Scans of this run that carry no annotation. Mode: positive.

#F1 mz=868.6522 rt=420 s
184.073;1072
810.598;10000
868.650;1530

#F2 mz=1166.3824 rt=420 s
184.073;792
758.557;282
760.585;4690
761.593;241
786.599;10000
787.600;1427

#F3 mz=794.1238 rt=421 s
184.073;10000
651.531;555
652.538;6074
653.544;5211
758.564;272
759.582;342
760.583;8479
761.586;602
782.579;248
783.572;336
784.582;2673
786.596;2620
787.598;542
787.622;308

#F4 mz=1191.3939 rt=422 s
184.073;792
786.599;10000
787.603;2446
788.605;568
808.581;2111
809.584;1967
810.597;4524
811.602;557
1191.385;1577

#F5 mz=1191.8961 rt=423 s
184.074;940
786.598;10000
787.601;5703
788.601;804
808.580;1191
809.585;1136
810.599;5146
811.602;2651
812.605;323
1191.885;1255

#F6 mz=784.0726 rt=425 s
125.001;266
184.074;10000
185.076;522
627.530;384
628.536;211
760.583;270
761.582;269
762.581;248
780.552;227
782.555;246

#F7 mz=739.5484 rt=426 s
203.181;80
280.304;85
281.304;69
293.283;114
294.288;91
361.275;1364
362.279;1852
378.276;1097
379.281;904
485.288;133
598.525;963
680.493;80
721.537;277
739.543;10000

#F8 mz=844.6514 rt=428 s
184.075;1077
786.599;10000
844.652;1365

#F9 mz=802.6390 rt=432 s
184.073;2115
744.587;10000
774.597;217

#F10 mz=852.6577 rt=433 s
184.074;1270
794.602;10000
852.650;2485

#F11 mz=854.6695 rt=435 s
184.074;1099
795.606;305
796.617;10000
854.665;2112

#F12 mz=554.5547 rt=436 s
252.268;309
253.273;362
264.270;2244
265.273;3821
266.276;1848
282.281;319
283.283;551
284.283;331
506.521;282
518.518;1020
534.524;285
536.531;10000
554.548;1537

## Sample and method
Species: Homo sapiens
Study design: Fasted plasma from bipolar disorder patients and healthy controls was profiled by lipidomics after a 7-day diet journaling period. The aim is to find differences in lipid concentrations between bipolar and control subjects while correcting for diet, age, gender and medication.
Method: positive mode QTOF
Clinical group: healthy control
Material: fasted plasma
Study: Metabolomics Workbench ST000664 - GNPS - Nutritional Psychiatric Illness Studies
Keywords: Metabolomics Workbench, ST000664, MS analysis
